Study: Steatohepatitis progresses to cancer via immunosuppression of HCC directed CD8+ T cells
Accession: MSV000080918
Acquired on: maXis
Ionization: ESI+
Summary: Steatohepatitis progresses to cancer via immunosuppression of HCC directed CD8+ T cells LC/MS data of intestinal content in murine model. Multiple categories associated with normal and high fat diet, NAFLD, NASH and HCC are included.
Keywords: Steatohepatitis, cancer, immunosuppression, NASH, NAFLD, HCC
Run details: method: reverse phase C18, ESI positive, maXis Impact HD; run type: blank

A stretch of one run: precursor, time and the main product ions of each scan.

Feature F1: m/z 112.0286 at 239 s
Product m/z  height
84.018  21
88.006  10
89.005  8
93.005  10
93.022  11
93.069  5
100.013  8
100.936  8
110.021  8
112.029  100

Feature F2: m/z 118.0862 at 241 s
Product m/z  height
80.010  11
88.979  13
100.111  5
107.026  9
114.968  11
118.088  100

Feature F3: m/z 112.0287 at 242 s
Product m/z  height
78.998  12
84.018  25
90.013  9
93.021  25
99.021  23
100.015  15
100.993  11
103.025  9
112.029  100

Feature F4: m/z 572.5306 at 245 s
Product m/z  height
149.013  16
321.922  18
339.223  30
355.053  19
369.719  21
465.724  17
526.504  100
527.018  23
544.503  17
547.027  17

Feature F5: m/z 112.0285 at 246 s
Product m/z  height
79.019  11
84.017  10
93.020  16
97.008  5
99.020  9
100.015  6
106.015  8
106.962  4
107.012  5
112.029  100

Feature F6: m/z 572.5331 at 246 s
Product m/z  height
131.003  32
167.091  11
168.974  13
415.385  18
453.485  20
480.666  13
526.505  100
526.682  16
544.983  11
570.595  16

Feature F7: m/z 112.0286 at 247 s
Product m/z  height
84.015  14
93.005  8
93.022  8
97.024  6
98.021  18
99.022  21
107.021  8
109.017  7
109.090  5
112.029  100

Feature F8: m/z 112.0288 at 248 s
Product m/z  height
84.019  19
88.007  11
97.011  15
98.019  8
102.018  12
112.028  100

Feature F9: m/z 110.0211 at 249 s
Product m/z  height
87.005  100
95.931  27
96.006  30
98.011  27
98.977  16
99.012  45
99.950  17

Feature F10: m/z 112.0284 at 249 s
Product m/z  height
75.012  13
82.981  13
88.024  21
90.014  20
97.010  19
98.018  19
99.019  35
100.012  22
107.021  18
112.029  100

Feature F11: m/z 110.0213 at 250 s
Product m/z  height
87.007  100
90.947  7
93.019  10
96.011  58
98.014  11
99.012  14
104.975  8
108.015  9

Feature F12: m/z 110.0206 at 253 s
Product m/z  height
78.000  45
86.009  37
87.005  100
95.010  17
96.009  92
100.019  43
106.017  52

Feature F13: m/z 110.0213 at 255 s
Product m/z  height
78.003  48
86.006  27
87.007  100
88.005  34
107.029  26

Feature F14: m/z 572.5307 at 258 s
Product m/z  height
131.006  22
156.075  14
186.988  16
355.056  14
423.961  15
456.554  15
479.038  18
526.506  100
541.322  19
570.635  14

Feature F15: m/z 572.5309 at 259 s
Product m/z  height
131.006  19
228.934  16
279.084  16
382.049  15
396.169  17
429.683  18
460.331  18
526.505  100
527.005  27
535.519  20

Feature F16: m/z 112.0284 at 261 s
Product m/z  height
75.013  9
90.001  12
90.019  11
93.021  77
98.020  8
99.020  25
100.020  8
106.021  7
109.017  7
112.029  100

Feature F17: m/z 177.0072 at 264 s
Product m/z  height
87.048  23
91.055  31
103.025  19
131.002  30
138.028  27
147.028  17
149.015  47
165.016  24
167.021  16
177.008  100

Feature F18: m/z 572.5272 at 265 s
Product m/z  height
82.981  10
211.947  11
358.442  10
424.469  12
512.279  10
526.510  100
527.016  10
556.532  12
565.645  9
565.981  9

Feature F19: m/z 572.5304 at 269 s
Product m/z  height
131.001  9
164.982  8
296.896  11
384.982  9
386.112  11
424.473  9
474.049  11
526.508  100
526.991  11
565.975  12

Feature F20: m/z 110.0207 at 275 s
Product m/z  height
84.017  14
86.907  8
86.959  7
87.004  100
88.003  14
96.008  30
97.013  15
99.013  35
99.948  24
105.014  18

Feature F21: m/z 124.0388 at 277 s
Product m/z  height
100.949  3
124.039  100

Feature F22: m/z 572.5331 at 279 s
Product m/z  height
131.005  28
149.013  11
149.070  12
167.022  19
199.015  11
330.065  11
526.513  100
527.010  18
531.525  11
567.624  13

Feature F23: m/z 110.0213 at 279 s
Product m/z  height
87.004  94
92.052  38
96.011  62
99.012  100
100.097  38
110.019  48

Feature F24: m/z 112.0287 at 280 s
Product m/z  height
84.016  10
90.018  7
93.017  14
97.007  10
99.020  41
100.014  6
105.980  10
112.028  100

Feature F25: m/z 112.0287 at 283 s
Product m/z  height
84.015  10
89.014  5
90.015  5
91.004  6
93.020  21
97.008  5
97.030  15
98.020  6
103.026  6
112.029  100

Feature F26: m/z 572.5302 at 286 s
Product m/z  height
112.989  27
135.004  13
198.129  13
247.933  12
288.090  14
483.085  18
495.034  12
526.506  100
527.024  28
542.503  13

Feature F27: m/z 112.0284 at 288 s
Product m/z  height
84.015  10
88.023  7
91.030  6
93.022  28
94.021  8
97.011  5
97.027  6
99.020  24
100.022  6
112.028  100

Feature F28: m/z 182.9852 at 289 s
Product m/z  height
93.983  15
97.970  100
113.966  23
134.928  16
138.973  21
141.958  25
147.033  16
153.958  16
159.967  62
159.997  14

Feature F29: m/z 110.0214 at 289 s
Product m/z  height
87.001  100
90.947  71
96.010  79
97.025  84
98.012  76
99.011  100

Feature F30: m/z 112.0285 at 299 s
Product m/z  height
75.014  10
84.016  11
88.025  17
93.023  39
97.992  7
98.011  12
99.022  20
100.021  16
102.028  7
112.029  100

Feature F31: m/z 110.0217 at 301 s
Product m/z  height
87.008  94
96.013  100
98.019  71
98.982  18
99.013  46
99.940  26
108.019  24

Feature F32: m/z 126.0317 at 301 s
Product m/z  height
84.960  100
85.031  9
102.970  12
115.031  10
116.970  9

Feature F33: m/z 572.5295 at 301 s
Product m/z  height
131.002  36
149.016  28
268.934  16
343.939  17
348.999  20
381.046  21
404.176  20
463.081  17
494.905  17
526.509  100

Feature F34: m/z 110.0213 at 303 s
Product m/z  height
78.001  100
87.004  32
90.906  45
98.015  41
99.010  52
99.945  27

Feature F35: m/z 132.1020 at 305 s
Product m/z  height
86.097  32
93.021  9
111.021  11
113.964  7
132.104  100

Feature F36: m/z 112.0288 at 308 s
Product m/z  height
83.049  10
90.015  18
93.021  60
97.010  17
97.026  25
103.022  15
107.025  22
109.022  16
110.021  13
112.029  100

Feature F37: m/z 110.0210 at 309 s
Product m/z  height
85.991  46
86.009  32
87.005  77
95.009  32
96.009  32
99.014  100
110.023  29

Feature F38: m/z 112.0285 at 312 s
Product m/z  height
75.011  7
84.015  7
90.016  15
93.023  20
97.028  5
98.005  7
100.010  6
107.024  11
109.032  5
112.029  100

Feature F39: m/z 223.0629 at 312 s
Product m/z  height
105.003  15
116.985  13
118.982  18
120.122  15
121.067  22
149.021  32
178.127  25
182.949  35
209.016  30
223.065  100

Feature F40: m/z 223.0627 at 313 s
Product m/z  height
98.976  15
122.838  14
149.019  15
167.056  12
182.951  17
192.000  17
196.979  15
205.196  19
209.012  42
223.062  100

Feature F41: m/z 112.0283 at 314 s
Product m/z  height
84.014  11
88.004  14
91.025  12
93.022  33
97.029  20
99.021  12
101.029  13
106.016  11
110.018  13
112.028  100

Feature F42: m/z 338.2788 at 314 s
Product m/z  height
110.015  5
111.096  4
124.905  4
222.991  4
226.155  33
241.095  4
263.009  5
295.042  4
303.734  4
338.279  100

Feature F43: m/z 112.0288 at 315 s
Product m/z  height
84.015  23
93.022  9
97.978  9
98.020  18
99.015  6
103.023  8
112.027  100

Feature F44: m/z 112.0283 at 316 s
Product m/z  height
88.018  3
88.952  4
93.021  20
94.018  8
99.022  15
103.023  15
106.026  7
109.034  6
110.019  6
112.029  100

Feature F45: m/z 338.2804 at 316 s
Product m/z  height
123.095  7
125.036  5
154.134  7
155.010  7
166.138  4
171.015  6
226.155  16
254.215  9
309.893  6
338.281  100

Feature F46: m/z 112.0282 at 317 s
Product m/z  height
88.023  24
91.008  3
93.021  8
97.011  12
98.007  9
99.017  10
100.011  10
101.074  10
112.028  100

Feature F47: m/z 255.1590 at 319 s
Product m/z  height
142.955  14
150.970  11
152.099  10
153.094  12
167.135  15
195.135  92
196.137  10
223.096  10
237.153  18
255.159  100

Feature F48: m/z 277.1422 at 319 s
Product m/z  height
95.086  13
166.991  20
204.097  13
205.100  14
214.951  15
221.095  14
231.988  18
240.002  14
240.986  13
277.141  100

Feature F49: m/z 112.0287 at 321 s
Product m/z  height
75.014  7
84.015  8
84.982  12
88.027  15
93.020  19
98.008  9
99.021  26
102.026  18
103.022  10
112.031  100

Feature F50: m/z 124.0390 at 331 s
Product m/z  height
108.040  3
124.040  100

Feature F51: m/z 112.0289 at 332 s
Product m/z  height
75.009  16
79.019  26
89.016  12
93.023  51
99.015  18
106.016  17
107.024  15
109.029  15
110.015  16
112.029  100

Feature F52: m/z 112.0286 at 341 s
Product m/z  height
88.005  10
89.005  11
90.018  14
90.948  9
93.021  22
98.008  8
100.008  9
100.031  18
106.026  8
112.028  100

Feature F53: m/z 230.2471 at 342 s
Product m/z  height
125.087  7
141.993  9
144.985  9
146.097  6
158.017  6
162.999  6
186.221  6
190.962  7
209.115  7
230.248  100

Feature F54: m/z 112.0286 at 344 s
Product m/z  height
89.012  10
93.021  16
97.028  8
98.012  12
99.020  17
103.023  9
106.015  5
109.021  23
110.016  9
112.029  100

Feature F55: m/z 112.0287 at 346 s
Product m/z  height
88.005  16
93.021  26
97.012  27
98.020  18
99.018  42
100.013  32
106.015  17
109.015  33
112.028  100

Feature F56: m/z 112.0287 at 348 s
Product m/z  height
75.013  7
88.010  11
88.021  8
90.016  9
97.012  18
98.008  7
99.021  11
106.012  8
110.015  7
112.030  100

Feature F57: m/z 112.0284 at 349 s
Product m/z  height
78.961  13
84.016  18
88.024  8
93.022  26
107.013  9
107.025  20
110.018  6
112.030  100

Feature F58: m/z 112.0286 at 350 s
Product m/z  height
79.018  12
81.012  12
81.961  9
84.017  30
89.002  10
93.007  9
93.022  59
99.020  10
100.032  13
112.028  100

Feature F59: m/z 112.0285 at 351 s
Product m/z  height
75.011  11
79.001  8
84.014  9
88.025  9
93.022  20
98.011  19
102.029  12
106.017  8
106.033  9
112.028  100

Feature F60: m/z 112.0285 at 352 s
Product m/z  height
75.012  7
79.022  9
91.030  9
93.021  21
94.020  8
100.032  7
102.015  9
102.026  8
106.014  16
112.028  100

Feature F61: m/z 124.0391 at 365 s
Product m/z  height
123.055  25
123.093  4
124.039  100
124.091  14

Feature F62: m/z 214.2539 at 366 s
Product m/z  height
84.960  6
125.984  12
131.929  8
170.027  7
172.017  6
172.956  5
199.171  5
202.138  8
203.011  5
214.256  100

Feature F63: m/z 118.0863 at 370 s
Product m/z  height
98.021  6
118.086  100

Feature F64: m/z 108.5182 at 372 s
Product m/z  height
87.005  100
94.923  17
94.955  16
94.973  18

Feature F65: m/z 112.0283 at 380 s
Product m/z  height
84.018  10
88.005  30
93.020  38
97.006  8
98.008  12
100.013  17
101.015  9
106.015  23
109.017  11
112.028  100

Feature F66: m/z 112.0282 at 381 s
Product m/z  height
79.021  8
88.006  16
88.023  8
89.005  8
90.016  13
93.022  28
97.011  27
103.027  10
109.022  17
112.029  100

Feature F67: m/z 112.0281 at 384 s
Product m/z  height
90.015  7
93.023  9
97.014  9
98.009  10
99.020  10
100.012  23
101.012  11
109.019  8
110.017  8
112.028  100

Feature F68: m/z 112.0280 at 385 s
Product m/z  height
75.010  8
90.015  8
93.020  14
97.011  27
98.007  20
106.015  18
107.021  7
109.021  21
110.017  7
112.028  100

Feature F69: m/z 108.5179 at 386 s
Product m/z  height
87.006  100
94.011  14
95.018  28
96.011  66
98.014  38
100.094  15
103.996  35

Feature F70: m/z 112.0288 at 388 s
Product m/z  height
82.983  11
83.044  11
88.003  12
89.002  26
99.020  29
100.016  17
102.028  12
103.026  13
106.018  24
112.028  100

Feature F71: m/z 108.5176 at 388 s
Product m/z  height
77.504  11
87.005  12
97.030  11
97.510  11
98.513  100
99.948  6

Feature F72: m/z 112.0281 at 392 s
Product m/z  height
84.017  18
89.003  9
93.021  13
97.007  8
98.017  9
99.020  9
100.014  18
107.025  10
109.030  9
112.029  100

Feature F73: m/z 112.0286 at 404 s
Product m/z  height
84.018  30
89.002  10
93.022  30
97.019  25
98.008  12
100.014  25
106.016  13
107.013  8
109.020  22
112.028  100

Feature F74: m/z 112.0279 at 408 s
Product m/z  height
88.005  31
88.027  18
89.003  20
93.022  31
97.011  45
99.020  26
100.013  44
101.011  29
106.017  46
112.029  100

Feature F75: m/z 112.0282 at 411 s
Product m/z  height
84.017  9
88.004  9
88.027  13
93.021  26
97.012  21
98.010  9
101.017  8
107.013  12
109.018  31
112.029  100

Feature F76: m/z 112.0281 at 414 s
Product m/z  height
88.007  79
89.001  33
93.021  84
97.012  100
98.006  31
100.014  31
106.014  30
109.020  20
110.025  17
112.028  97

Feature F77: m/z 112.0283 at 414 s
Product m/z  height
84.017  17
88.004  22
88.996  12
98.009  29
99.022  19
102.029  15
106.016  13
109.033  13
110.016  22
112.028  100

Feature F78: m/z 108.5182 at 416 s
Product m/z  height
86.010  96
90.948  96
92.950  100

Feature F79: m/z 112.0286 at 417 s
Product m/z  height
88.007  11
93.019  14
97.009  34
98.007  13
100.031  8
106.014  9
106.034  9
107.017  11
109.023  21
112.028  100

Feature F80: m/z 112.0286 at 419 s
Product m/z  height
88.005  25
90.017  12
93.023  24
97.013  43
98.010  12
100.011  19
103.979  15
106.018  24
109.020  13
112.028  100

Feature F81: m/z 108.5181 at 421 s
Product m/z  height
87.005  20
89.507  18
96.518  9
97.518  10
98.015  10
98.512  100
100.255  7

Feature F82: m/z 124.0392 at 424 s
Product m/z  height
99.950  3
124.039  100

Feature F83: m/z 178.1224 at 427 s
Product m/z  height
119.050  8
130.999  7
133.034  10
134.007  7
135.925  6
137.927  7
140.040  8
149.009  32
159.974  6
178.120  100

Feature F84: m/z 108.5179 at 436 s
Product m/z  height
79.001  49
87.004  84
94.012  71
96.011  100

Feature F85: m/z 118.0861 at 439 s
Product m/z  height
76.933  17
118.087  100

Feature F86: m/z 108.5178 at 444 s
Product m/z  height
77.987  55
96.011  100
105.029  52

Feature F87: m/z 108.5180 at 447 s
Product m/z  height
87.006  84
96.010  100
105.030  44

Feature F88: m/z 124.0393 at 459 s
Product m/z  height
115.008  6
124.039  100

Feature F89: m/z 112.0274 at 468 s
Product m/z  height
79.001  32
88.005  76
89.003  54
93.021  41
97.010  73
98.006  63
100.013  44
106.015  43
109.019  92
112.030  100

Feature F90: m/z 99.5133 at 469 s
Product m/z  height
78.999  87
87.005  100
96.006  48
97.010  44

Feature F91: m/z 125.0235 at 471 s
Product m/z  height
84.044  23
84.948  27
84.963  88
115.965  53
116.973  100
122.874  17

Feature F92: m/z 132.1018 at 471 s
Product m/z  height
86.099  100
97.003  9
108.946  6
112.018  7
113.964  5
115.965  24
119.031  7
129.053  7
132.100  53

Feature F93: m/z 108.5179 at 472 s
Product m/z  height
78.000  91
86.989  46
87.003  35
87.071  68
96.009  84
98.016  100
100.011  35

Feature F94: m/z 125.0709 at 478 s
Product m/z  height
84.962  56
98.023  56
104.001  38
107.027  61
114.025  64
115.962  30
116.972  100
118.916  59

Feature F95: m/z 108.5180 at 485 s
Product m/z  height
87.004  42
93.021  29
96.012  100
98.014  52

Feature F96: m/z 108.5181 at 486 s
Product m/z  height
78.000  42
87.004  100
93.015  66
96.014  58
97.013  39
98.015  45

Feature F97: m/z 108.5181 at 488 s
Product m/z  height
77.999  14
81.938  16
86.008  41
87.004  100
96.016  33
98.941  24

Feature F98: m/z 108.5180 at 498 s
Product m/z  height
77.999  28
85.092  13
87.005  100
95.030  25
96.013  57
97.011  35
98.017  29
100.945  16
106.013  45

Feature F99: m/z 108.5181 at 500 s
Product m/z  height
85.007  18
86.031  28
87.005  100
96.007  41
96.064  8
98.016  22
105.006  31

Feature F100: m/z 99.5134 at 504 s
Product m/z  height
86.992  14
87.005  100
87.043  12
88.003  5
97.011  13
97.027  18
98.003  9
